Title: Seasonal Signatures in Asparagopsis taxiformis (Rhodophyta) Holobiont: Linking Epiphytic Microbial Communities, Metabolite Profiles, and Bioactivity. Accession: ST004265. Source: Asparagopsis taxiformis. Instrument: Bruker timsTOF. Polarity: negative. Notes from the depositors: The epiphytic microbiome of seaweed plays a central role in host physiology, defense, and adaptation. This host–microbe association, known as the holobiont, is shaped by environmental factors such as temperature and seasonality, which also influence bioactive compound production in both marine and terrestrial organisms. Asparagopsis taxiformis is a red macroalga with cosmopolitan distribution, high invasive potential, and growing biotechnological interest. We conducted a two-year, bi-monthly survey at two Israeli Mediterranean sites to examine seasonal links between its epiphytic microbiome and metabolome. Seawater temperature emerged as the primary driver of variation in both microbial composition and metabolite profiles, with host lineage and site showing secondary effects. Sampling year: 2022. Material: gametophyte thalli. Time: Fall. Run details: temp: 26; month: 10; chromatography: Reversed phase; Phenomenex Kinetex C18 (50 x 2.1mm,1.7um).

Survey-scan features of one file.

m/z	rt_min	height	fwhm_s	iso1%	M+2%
421.2272	7.22	7.3e4	6	24	7
443.2093	7.22	3.5e3	6	-	-
441.2531	7.22	3.1e3	5	-	-
284.1571	7.24	1.2e4	12	-	-
531.3181	7.24	3.9e3	6	-	-
319.2311	7.24	2.8e3	19	-	-
509.2892	7.27	6.8e3	7	29	-
294.9043	7.27	6.3e3	54	-	-
295.2286	7.27	5.0e3	11	-	-
249.1865	7.29	1.0e4	6	-	-
228.9323	7.31	1.0e4	57	-	-
435.2752	7.31	3.4e3	6	-	-
334.8969	7.33	7.7e3	45	-	-
299.2595	7.34	4.9e3	7	-	-
287.2233	7.38	6.7e3	57	-	-
339.2006	7.41	2.4e4	9	26	-
225.1864	7.43	5.6e3	7	-	-
653.3036	7.46	6.0e3	5	41	-
337.2060	7.48	9.6e3	6	-	-
653.3766	7.52	2.9e4	6	34	-
713.3971	7.52	1.7e4	6	40	-
675.3583	7.52	1.1e4	6	36	-
705.3531	7.52	5.3e3	6	-	-
697.3402	7.52	4.7e3	7	-	-
313.2389	7.52	2.7e3	5	-	-
583.3167	7.54	9.6e3	6	26	-
213.1864	7.54	5.0e3	7	-	-
719.3686	7.56	1.2e4	8	38	15
243.1969	7.56	3.1e3	44	-	-
381.2321	7.61	6.5e3	5	-	-
473.2829	7.63	1.1e4	6	30	-
369.3012	7.65	3.7e3	6	-	-
275.2021	7.65	3.2e3	5	-	-
425.2581	7.68	3.2e3	4	-	-
321.2114	7.72	7.6e3	5	-	-
297.2441	7.72	5.1e3	12	-	-
251.2019	7.74	7.6e3	7	-	-
623.4167	7.75	4.9e3	6	-	-
299.2021	7.77	9.4e3	5	-	-
831.2502	7.77	3.2e3	5	-	-
299.2597	7.82	6.2e3	6	-	-
263.1657	7.82	2.6e3	4	-	-
233.1549	7.87	5.2e3	6	-	-
239.2020	7.89	9.9e3	6	16	-
255.2334	7.96	4.5e4	10	18	-
301.2178	7.99	3.6e4	6	22	-
227.2020	8.03	3.2e5	6	14	2
277.2177	8.10	1.4e4	9	19	-
491.3230	8.12	8.1e3	6	28	-
551.3439	8.12	6.1e3	6	-	-
250.1449	8.12	4.6e3	5	-	-
513.3042	8.12	2.7e3	10	-	-
327.2903	8.17	4.5e3	6	-	-
666.0603	8.21	7.2e3	7	50	-
883.5576	8.25	3.4e3	49	-	-
205.1600	8.29	1.8e5	6	15	1
301.1604	8.31	3.5e3	5	-	-
439.3214	8.33	3.1e3	5	-	-
253.2178	8.35	1.6e5	9	17	-
281.2488	8.44	1.1e4	17	22	-
303.2336	8.46	3.3e4	7	21	-
241.2179	8.50	1.3e5	6	18	-
301.1606	8.54	3.7e3	5	-	-
429.2477	8.54	3.5e3	72	-	-
343.2680	8.54	2.6e3	35	-	-
279.2336	8.56	2.3e5	6	20	-
353.3069	8.56	2.1e4	7	25	-
341.3069	8.62	2.6e3	5	-	-
427.3795	8.64	4.1e3	6	-	-
833.5419	8.66	3.1e3	28	61	-
329.2493	8.66	2.6e3	5	-	-
484.3051	8.68	8.9e3	5	-	-
271.2283	8.68	5.8e3	65	23	-
465.3047	8.70	1.2e4	6	26	-
477.3043	8.70	7.0e3	6	-	-
783.5257	8.70	2.8e3	22	47	-
855.4928	8.72	6.0e3	28	54	-
305.1979	8.76	4.5e4	30	24	-
352.3223	8.78	2.1e4	5	27	-
412.3435	8.78	1.2e4	5	24	-
334.3120	8.78	5.4e3	5	-	-
398.3278	8.78	3.7e3	5	-	-
267.2333	8.80	3.0e4	10	20	-
351.2907	8.80	1.2e4	7	22	-
534.3027	8.80	6.1e3	7	-	-
479.3201	8.85	2.8e4	7	30	-
350.3068	8.85	4.5e3	16	-	-
428.3386	8.85	3.3e3	10	-	-
305.2490	8.87	6.4e3	7	-	-
785.4509	8.93	2.7e4	7	49	14
467.2321	8.93	3.7e3	71	-	-
590.4466	8.95	5.8e3	7	-	-
255.2333	8.98	2.8e6	7	17	2
585.5287	8.98	3.2e4	8	40	11
323.2210	8.98	7.4e3	7	-	-
549.3836	8.98	7.3e3	7	36	-
295.2261	8.98	5.7e3	6	-	-
561.4385	8.98	5.5e3	6	-	-
337.2365	8.98	4.4e3	6	-	-
729.6251	8.98	4.4e3	8	62	-
663.5052	8.98	4.2e3	6	-	-
373.2034	8.98	2.8e3	6	-	-
329.2886	9.00	6.7e4	65	26	-
690.2839	9.00	1.7e4	35	-	-
667.4101	9.00	1.3e4	7	39	-
284.2600	9.00	7.4e3	33	-	-
493.3358	9.02	7.3e3	7	-	-
761.4529	9.02	4.2e3	9	45	-
355.3224	9.07	1.2e5	6	23	4
658.2779	9.07	7.1e3	17	30	-
676.2716	9.07	5.8e3	37	-	-
691.2873	9.07	5.6e3	33	-	-
811.4673	9.07	5.3e3	10	52	-
672.2938	9.07	4.3e3	18	37	-
443.2425	9.09	3.4e4	61	31	47
407.2658	9.12	8.3e4	69	30	11
651.4486	9.12	9.5e3	6	44	-
637.4333	9.12	5.4e3	6	-	-
588.4314	9.12	4.4e3	6	-	-
563.3992	9.15	9.1e3	12	42	-
303.2336	9.15	6.7e3	11	-	-
600.4307	9.15	4.6e3	7	-	-
787.4678	9.17	2.2e4	7	51	-
604.4622	9.17	7.1e3	7	-	-
405.2226	9.17	6.8e3	5	-	-
983.4055	9.17	3.6e3	7	-	-
349.2370	9.17	3.3e3	7	-	-
281.2491	9.20	9.1e5	9	20	2
737.4522	9.20	1.9e5	5	42	14
611.5444	9.20	1.5e4	9	50	-
921.3897	9.20	9.5e3	7	-	-
869.5103	9.20	4.3e3	12	59	-
295.2649	9.23	1.4e4	10	24	-
461.3638	9.23	6.5e3	9	-	-
607.4256	9.23	5.9e3	7	-	-
516.2886	9.23	5.9e3	26	30	-
680.3186	9.23	5.0e3	26	-	-
590.4468	9.23	3.7e3	7	-	-
410.2668	9.23	2.6e3	65	-	-
700.3248	9.26	3.6e4	25	32	5
695.3126	9.26	1.8e4	5	-	-
681.2975	9.26	1.1e4	7	38	-
476.2761	9.26	2.7e3	26	-	-
763.4671	9.29	6.4e4	7	46	15
687.3127	9.29	2.0e4	29	-	-
813.4832	9.29	8.9e3	8	49	-
843.3940	9.32	6.7e3	7	47	105
587.3399	9.32	4.4e3	57	-	-
666.3031	9.32	4.2e3	27	-	-
640.3033	9.32	3.1e3	29	-	-
467.2870	9.35	2.2e4	63	36	14
925.3401	9.35	7.5e3	7	-	-
789.4832	9.37	1.8e4	6	50	-
307.2648	9.37	8.4e3	10	-	-
454.2737	9.37	7.6e3	44	-	-
589.4149	9.37	5.3e3	8	-	-
751.4675	9.40	1.4e4	5	44	-
577.4151	9.40	1.3e4	13	38	-
997.4221	9.40	1.2e4	10	54	21
665.4404	9.40	3.9e3	10	-	-
839.4988	9.43	2.4e5	7	51	18
269.2491	9.45	1.3e5	9	19	2
599.5436	9.45	3.0e3	7	-	-
453.2714	9.48	2.3e4	40	-	-
865.5684	9.48	3.1e3	15	50	-
455.2720	9.48	2.7e3	41	-	-
1001.3712	9.51	1.5e4	9	51	50
815.4984	9.51	5.9e3	9	-	-
691.4556	9.51	5.8e3	9	-	-
439.4159	9.51	3.0e3	11	-	-
591.4304	9.54	4.1e4	9	35	10
949.4209	9.54	1.8e4	7	-	-
282.2809	9.54	3.0e3	13	-	-
765.4829	9.58	1.8e6	7	42	14
242.1766	9.58	2.4e4	13	-	-
672.2937	9.58	1.2e4	11	-	-
658.2782	9.61	3.5e4	11	31	5
443.1959	9.61	2.7e3	51	-	-
652.2864	9.61	2.7e3	9	-	-
791.4991	9.64	1.4e5	7	44	15
841.5138	9.64	3.8e4	9	50	18
575.4358	9.64	1.0e4	6	-	-
953.3723	9.67	1.3e4	7	-	-
720.2951	9.67	4.6e3	11	-	-
243.1800	9.67	3.6e3	11	-	-
927.3444	9.67	3.2e3	9	-	-
157.1237	9.70	1.6e4	13	-	-
561.4204	9.70	1.0e4	7	-	-
295.2649	9.73	1.2e5	9	23	2
605.4465	9.76	6.4e3	11	-	-
779.4981	9.78	1.7e4	7	53	-
369.3015	9.82	9.0e3	7	-	-
929.3604	9.82	3.3e3	9	-	-
575.4355	9.85	3.1e4	8	38	-
339.3273	9.88	1.9e5	11	24	3
669.6220	9.88	3.9e3	11	-	-
645.4745	9.88	3.9e3	9	44	-
783.5269	9.88	2.8e3	9	-	-
658.2781	9.91	5.2e4	11	28	5
672.2936	9.91	2.2e4	11	32	-
